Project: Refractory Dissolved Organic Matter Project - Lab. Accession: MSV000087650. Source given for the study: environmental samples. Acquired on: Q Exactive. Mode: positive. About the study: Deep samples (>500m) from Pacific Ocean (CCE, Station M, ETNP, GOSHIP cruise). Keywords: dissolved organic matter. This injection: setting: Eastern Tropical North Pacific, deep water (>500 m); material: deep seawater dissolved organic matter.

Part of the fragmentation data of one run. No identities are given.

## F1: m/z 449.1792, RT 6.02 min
[449.1826,100] [431.1667,6] [417.1547,6] [405.1943,3] [405.1457,3] [403.1729,4] [389.1613,5] [371.1503,6] [357.1328,4] [353.1385,4] [343.1547,4] [329.1380,3] [325.1438,4] [311.1273,4]

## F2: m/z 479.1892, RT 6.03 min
[461.1766,100] [447.1670,92] [435.1665,63] [419.1731,51] [417.1906,45] [405.1567,54] [401.1574,65] [387.1465,46] [383.1468,50] [373.1663,49] [369.1715,45] [369.1336,61] [355.1555,51] [341.1392,47]

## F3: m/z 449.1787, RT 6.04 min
[449.1825,100] [431.1639,5] [417.1539,6] [405.1902,4] [403.1766,4] [389.1569,5] [385.1648,4] [371.1494,6] [357.1320,5] [353.1372,4] [343.1534,5] [329.1382,3] [325.1422,4] [311.1264,5]

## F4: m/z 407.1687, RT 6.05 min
[407.1715,100] [389.1608,11] [375.1425,10] [361.1673,8] [347.1526,11] [343.1562,6] [329.1402,14] [315.1244,10] [311.1293,7] [301.1450,11] [297.1135,6] [287.1268,8] [283.1335,7] [269.1162,7]

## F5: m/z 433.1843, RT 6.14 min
[415.1737,100] [401.1612,66] [389.1541,51] [387.1812,68] [373.1651,84] [373.1261,52] [369.1702,62] [355.1544,93] [341.1392,61] [337.1427,55] [327.1595,76] [327.1227,51] [313.1439,46] [295.1323,48]

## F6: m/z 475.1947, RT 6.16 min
[457.1877,100] [443.1748,75] [431.2141,62] [431.1681,52] [415.1766,48] [411.1817,46] [397.1659,47] [383.1448,49] [369.1711,78] [355.1549,45] [351.1605,62] [337.1446,61] [309.1490,48] [295.1329,48]

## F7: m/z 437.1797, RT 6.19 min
[437.1831,100] [419.1668,9] [405.1527,6] [391.1755,5] [387.1418,6] [377.1619,8] [359.1494,11] [345.1343,6] [341.1382,7] [327.1224,6] [317.1383,7] [313.1440,7] [299.1275,8] [285.1108,6]

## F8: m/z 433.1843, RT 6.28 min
[433.1902,100] [415.1728,8] [401.1602,7] [389.1598,5] [387.1826,6] [373.1643,8] [369.1717,6] [355.1556,9] [341.1406,6] [337.1452,5] [327.1607,7] [313.1447,6] [309.1497,5] [295.1340,6]

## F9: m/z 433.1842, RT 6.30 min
[433.1898,100] [415.1733,8] [401.1605,7] [389.1559,6] [387.1788,6] [383.1472,5] [373.1657,8] [359.1482,6] [355.1536,9] [341.1373,7] [327.1579,9] [313.1429,8] [309.1470,6] [295.1318,7]

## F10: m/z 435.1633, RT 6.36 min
[435.1579,100] [417.1959,6] [417.1447,6] [403.1335,6] [391.1723,5] [375.1415,6] [357.1678,7] [357.1333,5] [343.1547,4] [343.1213,4] [339.1601,5] [325.1437,4] [315.1234,5] [269.1161,4]

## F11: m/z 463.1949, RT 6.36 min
[445.1852,92] [431.1751,73] [431.1311,52] [419.1649,100] [403.1794,58] [401.1951,56] [385.1660,80] [371.1496,57] [367.1534,64] [357.1687,59] [353.1373,51] [343.1540,67] [339.1585,66] [325.1429,64]

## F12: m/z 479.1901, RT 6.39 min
[479.1931,100] [461.2212,3] [461.1711,5] [447.1671,8] [446.1796,4] [435.2072,4] [419.1693,3] [401.1554,4] [387.1438,3] [369.1309,4] [359.1489,3] [355.1524,4] [341.1375,5] [313.1446,3]

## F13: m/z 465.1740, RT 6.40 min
[465.1691,100] [447.2150,3] [447.1677,4] [433.1459,4] [421.1851,4] [405.1552,3] [387.1845,3] [373.1321,2] [369.1680,3] [355.1169,3] [345.1354,3] [341.1754,2] [327.1248,3] [299.1248,3]

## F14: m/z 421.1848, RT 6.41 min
[421.1906,100] [403.1743,13] [389.1609,9] [371.1481,8] [361.1685,14] [357.1722,8] [343.1567,17] [329.1415,8] [325.1458,10] [315.1615,8] [311.1301,8] [301.1429,8] [297.1505,9] [283.1346,9]

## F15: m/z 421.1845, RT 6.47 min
[421.1890,100] [403.1735,13] [389.1568,8] [389.1168,8] [375.1810,7] [371.1484,7] [361.1655,12] [347.1491,8] [343.1540,13] [329.1381,8] [325.1426,8] [315.1584,9] [301.1426,8] [297.1476,8]

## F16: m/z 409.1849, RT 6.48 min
[391.1800,66] [377.1565,56] [359.1485,56] [349.1678,61] [335.1533,52] [331.1544,100] [317.1386,82] [313.1435,80] [299.1270,64] [289.1413,64] [285.1471,63] [285.1132,52] [271.1319,77] [257.1171,67]

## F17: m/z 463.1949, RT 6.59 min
[445.1806,100] [431.1731,83] [419.2165,47] [419.1619,77] [401.1951,46] [385.1645,74] [371.1494,67] [367.1543,62] [357.1700,75] [343.1547,65] [339.1586,61] [325.1421,83] [311.1265,51] [297.1473,53]

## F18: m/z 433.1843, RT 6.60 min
[433.1869,100] [415.1709,7] [401.1576,6] [387.1807,6] [373.1655,7] [369.1697,4] [359.1489,5] [355.1538,8] [341.1707,5] [341.1418,5] [327.1588,7] [313.1432,6] [309.1482,6] [295.1325,5]

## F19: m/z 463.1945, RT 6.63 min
[445.1830,98] [431.1708,100] [419.1596,59] [403.1761,91] [389.1613,53] [385.1644,79] [371.1486,78] [367.1534,64] [357.1706,61] [353.1385,62] [343.1541,75] [339.1586,64] [325.1430,82] [311.1267,57]

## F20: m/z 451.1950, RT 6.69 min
[419.1728,69] [407.1670,61] [391.1785,60] [373.1625,100] [359.1489,71] [355.1537,70] [345.1694,63] [341.1385,78] [331.1541,62] [327.1581,61] [327.1216,55] [317.1380,54] [313.1430,91] [299.1268,59]

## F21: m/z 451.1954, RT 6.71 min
[433.1851,63] [419.1715,54] [405.1942,50] [391.1779,59] [377.1601,53] [373.1641,100] [359.1509,76] [355.1545,70] [341.1396,76] [331.1552,61] [327.1601,81] [313.1442,76] [299.1278,57] [295.1334,50]

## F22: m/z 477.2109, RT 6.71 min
[477.2136,100] [459.2043,6] [445.1942,7] [445.1494,5] [433.1797,8] [417.1964,6] [399.1810,7] [381.1704,8] [367.1546,6] [353.1758,6] [339.1604,6] [311.1646,5] [53.0231,6] [53.0191,10]

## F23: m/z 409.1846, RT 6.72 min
[391.1821,56] [377.1590,58] [359.1490,65] [349.1672,52] [345.1627,47] [345.1406,44] [331.1547,100] [317.1390,49] [313.1434,78] [299.1271,54] [289.1417,54] [289.1045,43] [271.1325,60] [229.1206,44]

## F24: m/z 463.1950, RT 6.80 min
[463.1991,100] [445.1813,6] [431.1684,6] [419.2099,3] [403.1760,5] [389.1565,3] [385.1628,3] [371.1500,4] [357.1634,3] [353.1384,4] [343.1547,4] [339.1596,3] [325.1434,3] [283.1306,3]

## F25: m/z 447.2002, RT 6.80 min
[429.1895,100] [415.1779,77] [415.1297,60] [403.1726,67] [401.1946,67] [387.1819,70] [383.1852,60] [373.1651,61] [369.1695,91] [355.1532,70] [341.1742,69] [327.1592,69] [323.1633,57] [309.1476,65]

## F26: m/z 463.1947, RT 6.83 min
[463.1996,100] [445.1807,4] [431.1699,6] [419.2112,3] [419.1612,4] [403.1732,4] [385.1615,4] [371.1464,4] [357.1703,3] [353.1395,4] [343.1545,4] [339.1590,4] [325.1425,4] [307.1310,3]

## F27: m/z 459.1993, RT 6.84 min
[459.2061,100] [441.1862,8] [427.1786,5] [399.1808,5] [395.1831,4] [385.1629,4] [381.1685,8] [367.1895,4] [367.1531,5] [353.1740,6] [339.1573,5] [321.1471,4] [51.0221,6] [51.0181,4]

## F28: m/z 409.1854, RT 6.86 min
[391.1780,55] [377.1600,79] [359.1471,52] [349.1691,45] [335.1503,40] [331.1520,100] [317.1385,72] [313.1421,62] [303.1587,58] [299.1270,71] [289.1409,39] [285.1476,48] [271.1310,71] [257.1163,41]

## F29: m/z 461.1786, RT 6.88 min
[461.1727,100] [443.2107,3] [429.1436,3] [417.1844,4] [401.2017,3] [383.1850,4] [369.1703,3] [365.1725,3] [355.1869,3] [355.1555,3] [351.1531,3] [341.1745,3] [337.1437,3] [323.1646,3]

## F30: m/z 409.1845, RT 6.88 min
[391.1761,78] [377.1603,100] [359.1497,65] [349.1682,52] [331.1531,100] [317.1379,68] [313.1422,69] [299.1269,80] [289.1424,65] [285.1469,70] [275.1245,49] [271.1319,80] [257.1170,57] [243.1376,51]

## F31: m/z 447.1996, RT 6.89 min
[429.1890,95] [415.1790,66] [415.1284,55] [403.1696,55] [401.1947,52] [387.1799,100] [373.1638,53] [369.1685,94] [355.1531,70] [351.1581,69] [337.1415,72] [327.1568,55] [323.1633,59] [313.1417,52]

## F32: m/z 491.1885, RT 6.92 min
[491.1833,100] [473.2271,4] [473.1631,3] [459.1567,5] [447.1998,6] [431.1636,3] [413.1981,2] [413.1579,2] [395.1847,2] [381.1721,3] [367.1534,3] [353.1749,2] [353.1391,3] [311.1627,3]

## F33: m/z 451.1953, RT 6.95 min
[451.2014,100] [433.1851,5] [419.1696,7] [391.1753,8] [373.1646,7] [359.1484,7] [355.1529,6] [345.1688,5] [341.1368,7] [331.1539,5] [327.1573,6] [313.1426,6] [299.1269,5] [271.1309,5]

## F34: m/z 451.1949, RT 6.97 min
[451.2012,100] [433.1807,5] [419.1708,6] [391.1791,5] [373.1649,8] [359.1493,5] [355.1541,7] [345.1706,5] [341.1385,6] [327.1601,5] [313.1428,7] [299.1277,6] [295.1330,4] [229.1219,4]

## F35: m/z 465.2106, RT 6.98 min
[465.2134,100] [447.2050,9] [433.1926,10] [421.1786,10] [405.1930,7] [391.1761,7] [387.1844,9] [369.1683,8] [355.1533,12] [345.1688,9] [345.1319,7] [341.1737,8] [327.1559,10] [313.1377,7]

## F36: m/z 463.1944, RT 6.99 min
[463.1978,100] [445.1802,5] [431.1712,5] [419.2078,3] [403.1742,5] [385.1665,5] [371.1496,3] [357.1714,4] [353.1397,3] [343.1545,3] [339.1594,4] [325.1455,4] [311.1656,4] [311.1285,3]

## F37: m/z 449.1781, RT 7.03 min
[449.1746,100] [431.2130,4] [417.1959,3] [417.1478,5] [405.1859,4] [389.1561,4] [371.1845,5] [371.1472,4] [357.1349,3] [353.1759,4] [343.1550,3] [339.1609,4] [325.1452,3] [311.1263,3]

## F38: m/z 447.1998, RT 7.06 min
[429.1866,80] [415.1769,74] [403.1679,81] [397.1618,61] [387.1802,81] [387.1386,57] [383.1840,59] [373.1656,78] [369.1707,100] [355.1541,72] [341.1747,69] [327.1597,72] [323.1641,72] [309.1475,67]

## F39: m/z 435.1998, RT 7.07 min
[417.1912,64] [403.1761,54] [389.1986,44] [385.1631,52] [375.1826,62] [357.1681,100] [343.1531,86] [339.1576,70] [325.1414,68] [315.1577,47] [311.1631,65] [297.1465,63] [283.1317,45] [250.1066,47]

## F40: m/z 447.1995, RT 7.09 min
[429.1880,99] [415.1780,70] [403.1679,75] [397.1626,53] [387.1794,76] [387.1376,52] [369.1693,100] [355.1534,71] [351.1583,52] [341.1745,80] [337.1434,53] [327.1588,75] [323.1636,62] [309.1483,58]

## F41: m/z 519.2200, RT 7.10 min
[501.2505,88] [501.2191,80] [487.2002,84] [475.2344,100] [469.1898,65] [459.2069,71] [441.1926,82] [427.1775,73] [381.1705,74] [367.1540,62] [353.1767,69] [199.1118,62] [177.0904,79] [149.0955,66]

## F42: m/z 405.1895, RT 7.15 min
[405.1933,100] [387.1790,13] [373.1639,14] [359.1832,10] [355.1527,10] [345.1688,17] [345.1315,10] [341.1733,9] [331.1532,10] [327.1572,18] [313.1419,12] [299.1625,12] [299.1263,8] [285.1468,12]

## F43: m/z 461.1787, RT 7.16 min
[443.2092,91] [429.1984,68] [429.1454,84] [417.1855,100] [401.2014,74] [401.1527,68] [383.1832,94] [369.1715,90] [355.1919,69] [355.1544,74] [351.1596,69] [341.1398,66] [327.1603,70] [309.1498,73]

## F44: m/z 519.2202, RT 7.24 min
[501.2074,100] [487.2018,88] [483.2035,44] [475.2350,57] [475.1940,76] [457.2203,46] [441.1919,51] [427.1740,56] [385.2034,45] [239.1060,45] [215.1056,42] [189.0900,45] [177.0891,47] [95.0852,40]

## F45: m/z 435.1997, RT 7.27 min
[417.1889,78] [403.1753,92] [391.1708,52] [385.1646,58] [375.1817,92] [361.1650,54] [357.1697,100] [339.1596,56] [329.1747,56] [329.1375,50] [325.1421,59] [315.1587,69] [311.1266,51] [297.1476,66]

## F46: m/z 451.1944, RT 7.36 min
[451.1990,100] [433.1831,6] [419.1671,10] [391.1757,5] [373.1628,5] [359.1465,5] [355.1537,5] [345.1700,4] [341.1750,4] [341.1374,6] [327.1590,4] [317.1377,4] [313.1425,6] [299.1274,5]

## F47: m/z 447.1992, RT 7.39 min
[447.2044,100] [429.1847,6] [415.1762,5] [401.1985,4] [397.1612,4] [387.1786,6] [387.1439,4] [369.1680,8] [355.1531,4] [341.1733,4] [337.1417,4] [327.1573,6] [323.1628,5] [309.1469,5]

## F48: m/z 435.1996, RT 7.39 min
[435.2053,100] [417.1869,6] [403.1736,9] [403.1293,5] [385.1659,5] [375.1801,6] [357.1710,7] [343.1551,8] [339.1602,6] [329.1756,5] [329.1385,5] [325.1441,7] [315.1607,5] [297.1486,6]

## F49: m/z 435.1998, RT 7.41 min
[435.2057,100] [417.1885,7] [403.1749,7] [385.1644,5] [375.1815,7] [361.1636,5] [357.1676,7] [343.1535,7] [339.1567,5] [329.1739,6] [329.1373,5] [325.1414,6] [315.1577,6] [297.1468,5]

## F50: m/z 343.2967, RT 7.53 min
[325.1781,7] [325.1419,6] [311.1634,4] [311.1264,5] [297.1808,7] [297.1475,8] [283.1690,9] [283.1314,11] [269.1534,6] [269.1152,5] [255.1373,7] [241.1209,5] [240.2312,100] [237.1257,4]

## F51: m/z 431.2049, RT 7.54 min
[413.1961,99] [399.1808,85] [399.1368,63] [385.2015,84] [371.1854,97] [371.1494,77] [357.1710,67] [353.1756,100] [353.1381,59] [339.1598,87] [335.1627,78] [325.1808,77] [325.1446,62] [311.1650,68]

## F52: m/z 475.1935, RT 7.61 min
[475.1889,100] [457.2271,3] [443.2104,2] [443.1624,3] [431.2038,4] [415.2152,3] [415.1741,2] [397.2014,3] [383.1883,2] [379.1913,2] [365.1773,2] [355.1554,3] [337.1440,2] [327.1606,3]

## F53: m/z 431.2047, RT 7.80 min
[431.2107,100] [413.1940,8] [399.1750,7] [399.1428,7] [385.2014,6] [381.1689,5] [371.1868,11] [367.1917,5] [357.1710,6] [353.1755,9] [339.1605,6] [325.1805,6] [311.1654,5] [297.1490,5]

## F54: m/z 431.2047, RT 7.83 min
[413.1923,76] [399.1807,88] [399.1385,46] [387.1754,49] [371.1871,96] [357.1714,61] [353.1758,100] [339.1599,66] [335.1648,48] [325.1804,63] [325.1500,59] [311.1653,55] [307.1703,47] [293.1540,48]

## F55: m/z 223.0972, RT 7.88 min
[221.0586,9] [217.0642,100] [211.0533,24] [208.1232,14] [203.0484,53] [195.1160,22] [195.0794,12] [193.0644,26] [189.0696,11] [187.0538,14] [181.0996,12] [179.0480,9] [175.0531,8] [169.0637,11]

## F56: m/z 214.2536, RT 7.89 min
[214.2524,100] [141.0002,1]

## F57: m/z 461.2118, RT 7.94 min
[443.2046,89] [429.1902,100] [417.1873,68] [411.1789,61] [401.1954,92] [383.1851,88] [369.1683,76] [365.1728,61] [355.1890,64] [351.1585,62] [337.1794,65] [327.1547,72] [323.1639,83] [309.1468,79]

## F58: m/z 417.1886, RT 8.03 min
[417.1883,100] [399.2182,6] [399.1777,5] [385.1657,8] [357.2078,5] [357.1707,8] [339.1968,4] [339.1599,7] [325.1804,4] [325.1443,5] [311.1653,4] [297.1478,4] [279.1388,4] [255.1568,7]

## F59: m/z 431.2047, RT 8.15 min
[431.2078,100] [413.2375,5] [413.1913,6] [399.1808,7] [387.1734,4] [371.1882,8] [357.1714,6] [353.1775,6] [339.1617,6] [335.1651,5] [325.1813,8] [325.1453,5] [311.1656,6] [297.1499,4]

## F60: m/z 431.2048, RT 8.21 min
[431.2078,100] [413.1932,5] [399.1776,5] [387.1775,4] [385.2009,5] [371.1861,8] [371.1477,4] [357.1699,5] [353.1755,5] [339.1595,6] [325.1800,3] [311.1638,4] [297.1472,4] [269.1540,3]

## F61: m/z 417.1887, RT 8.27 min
[417.1872,100] [399.2182,5] [399.1725,4] [385.2009,3] [385.1628,6] [373.1975,4] [357.2063,4] [357.1690,7] [339.1941,4] [339.1573,4] [325.1419,3] [311.1635,4] [297.1472,5] [269.1527,3]

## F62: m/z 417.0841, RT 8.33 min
[417.0836,100] [399.1778,9] [385.1630,2] [381.1678,3] [373.1986,2] [371.1849,2] [357.1692,2] [353.1747,3] [339.1589,1] [331.1527,14] [325.1794,1] [313.1427,4] [303.1586,4] [285.1474,10]

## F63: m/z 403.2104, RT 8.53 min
[403.2135,100] [385.2017,11] [371.1872,8] [357.2068,7] [353.1700,6] [343.1919,12] [343.1547,10] [329.1751,8] [325.1809,13] [311.1644,8] [311.1296,7] [307.1701,6] [297.1848,7] [269.1525,6]

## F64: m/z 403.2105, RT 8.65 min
[403.2159,100] [385.2017,11] [371.1869,10] [371.1497,6] [359.1837,6] [357.2039,6] [353.1749,7] [343.1918,10] [329.1758,7] [325.1809,11] [311.1653,7] [297.1862,8] [283.1682,7] [283.1317,7]

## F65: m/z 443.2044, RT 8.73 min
[443.2017,100] [432.0010,4] [425.2376,5] [425.1925,3] [411.1753,5] [399.2152,3] [383.2262,4] [383.1809,5] [369.2067,4] [365.2115,3] [365.1789,4] [351.1952,4] [337.1794,4] [323.1631,3]

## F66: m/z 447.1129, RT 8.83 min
[447.1131,100] [432.0891,1]

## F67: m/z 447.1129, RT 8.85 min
[447.1130,100] [432.0891,1]

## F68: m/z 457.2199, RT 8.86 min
[457.2206,100] [439.2107,3] [425.1950,4] [398.3266,3] [397.1987,4] [379.2280,4] [379.1893,3] [365.1730,3] [355.1886,3] [351.1954,4] [337.1798,4] [319.1678,3] [309.1851,3] [281.1537,4]

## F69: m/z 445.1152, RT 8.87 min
[445.1153,100] [430.0883,1] [427.2106,1] [413.1965,1] [385.2018,1] [367.1906,1] [353.1758,1]

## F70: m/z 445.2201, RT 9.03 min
[445.2219,100] [432.0004,4] [427.2115,3] [413.1930,4] [409.2003,4] [385.2004,4] [371.2233,3] [367.2255,3] [367.1894,4] [353.2112,4] [353.1733,4] [339.1613,3] [325.1793,4] [297.1470,3]

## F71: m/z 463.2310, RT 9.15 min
[463.2378,100] [455.9960,5] [427.2104,10] [427.1674,4] [385.2040,3] [371.1823,3] [353.1722,3] [325.2140,3] [231.1351,3] [179.1052,3] [177.0890,3] [173.0943,3] [121.0996,4] [119.0841,4]

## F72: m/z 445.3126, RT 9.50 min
[445.3075,100] [432.0013,4] [427.2513,3] [427.2058,3] [413.2339,3] [413.1918,4] [409.1978,3] [401.2309,3] [385.2382,3] [371.2226,3] [367.2260,4] [325.1804,3] [175.0744,3] [121.1001,3]

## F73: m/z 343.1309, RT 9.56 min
[343.1312,100] [325.2187,6] [325.1812,8] [325.1457,5] [311.2020,4] [311.1649,11] [297.1859,5] [283.1678,15] [283.1326,8] [269.1542,7] [255.1377,4] [251.1440,5] [241.1233,4] [237.1649,6]

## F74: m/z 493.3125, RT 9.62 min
[493.3167,62] [457.2226,8] [427.0637,17] [425.0513,8] [423.0298,10] [403.9893,12] [401.9769,7] [380.0115,8] [362.0014,7] [117.0558,9] [116.0524,100] [114.0365,7] [88.0210,36] [72.0806,8]

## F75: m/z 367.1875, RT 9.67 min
[367.1923,100] [360.0038,3] [349.2174,5] [335.1651,4] [321.2225,4] [321.1873,4] [307.2049,3] [307.1700,7] [293.1909,3] [293.1542,4] [279.1748,4] [265.1595,5] [265.1196,3] [211.0948,4]

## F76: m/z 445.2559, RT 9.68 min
[445.2577,100] [413.2339,13] [409.1974,14] [385.1604,7] [353.2139,8] [349.2135,7] [327.7064,7] [321.1838,7] [301.1403,19] [255.0833,10] [229.1202,10] [173.0948,7] [149.0952,11] [133.1006,10]

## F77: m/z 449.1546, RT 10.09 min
[449.1495,10] [444.1489,39] [426.1381,46] [421.1328,82] [408.1332,6] [403.1214,21] [383.0951,11] [133.0642,100]

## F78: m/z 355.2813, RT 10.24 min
[355.2810,100] [142.9381,1]

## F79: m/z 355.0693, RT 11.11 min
[355.0698,79] [303.0193,48] [286.9881,23] [285.0088,81] [268.9775,37] [114.0729,24] [91.0569,100] [73.0464,8]

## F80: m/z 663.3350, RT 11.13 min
[663.3325,100] [607.3945,3] [551.3257,20] [543.3878,4] [495.2638,53] [439.2014,12] [55.0291,2]

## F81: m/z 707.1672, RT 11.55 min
[707.1657,100] [626.3791,7] [580.3721,8] [580.0195,7] [543.4551,14] [512.4253,7] [445.4562,7] [371.1616,11] [346.3399,7] [298.8018,7] [203.1912,7] [63.9762,7] [63.8944,6] [60.9474,8]

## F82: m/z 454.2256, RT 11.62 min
[448.8654,23] [386.1844,42] [336.8001,100] [321.7590,24] [318.7932,34] [269.2421,36] [208.9450,23] [207.2565,22] [193.9225,22] [147.9266,23] [54.0355,20]

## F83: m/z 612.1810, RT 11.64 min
[420.9919,18] [375.0769,16] [357.0665,100] [356.0692,39] [355.0685,63] [301.0581,32] [300.0610,16] [299.0606,39] [285.0082,21] [241.0910,24] [240.0947,18] [239.0940,55] [167.0547,30] [91.0568,41]

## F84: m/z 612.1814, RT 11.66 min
[420.9922,18] [375.0772,17] [357.0670,100] [356.0695,37] [355.0689,61] [301.0583,31] [300.0614,15] [299.0609,38] [285.0085,20] [241.0912,27] [240.0949,17] [239.0942,54] [167.0549,27] [91.0569,40]

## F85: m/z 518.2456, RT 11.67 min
[390.3335,56] [376.3178,100] [368.3517,15] [336.3254,12]

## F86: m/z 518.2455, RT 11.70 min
[390.3326,61] [376.3172,100] [368.3514,17] [336.3249,12]

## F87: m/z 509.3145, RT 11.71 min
[509.3168,100] [480.5333,3] [476.0359,4] [333.8972,3] [320.2869,3] [304.7591,4] [301.7423,4] [282.2783,10] [268.7554,3] [254.2470,10] [226.0060,4] [149.9942,3] [127.1260,3] [59.8928,3]

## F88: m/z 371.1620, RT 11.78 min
[371.1620,100] [356.2390,1] [342.2233,1] [328.2086,1] [259.0586,1] [197.2201,1] [194.8764,1] [186.9615,1] [169.2130,1] [144.1611,1] [119.8800,1] [103.1266,1] [72.9595,1] [71.9275,1]

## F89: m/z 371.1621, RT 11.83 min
[371.1615,100] [368.8362,1] [361.7581,1] [356.2380,2] [355.0731,1] [332.3647,1] [325.6826,1] [285.0114,1] [183.2364,1] [127.1184,1] [91.0572,2] [86.0243,1] [80.9480,1] [68.9876,1]

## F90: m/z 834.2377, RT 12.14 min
[361.0256,26] [360.0284,20] [359.0276,41] [357.0672,57] [356.0699,39] [355.0691,80] [301.0590,40] [300.0617,38] [299.0610,100] [240.0954,23] [239.0945,80] [225.0425,27] [167.0550,51] [91.0569,27]

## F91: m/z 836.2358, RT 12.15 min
[361.0235,59] [358.0674,37] [357.0660,98] [356.0684,39] [355.0684,56] [301.0580,100] [300.0607,57] [299.0602,87] [241.0907,54] [240.0943,41] [239.0938,89] [225.0417,32] [167.0546,76] [91.0567,38]
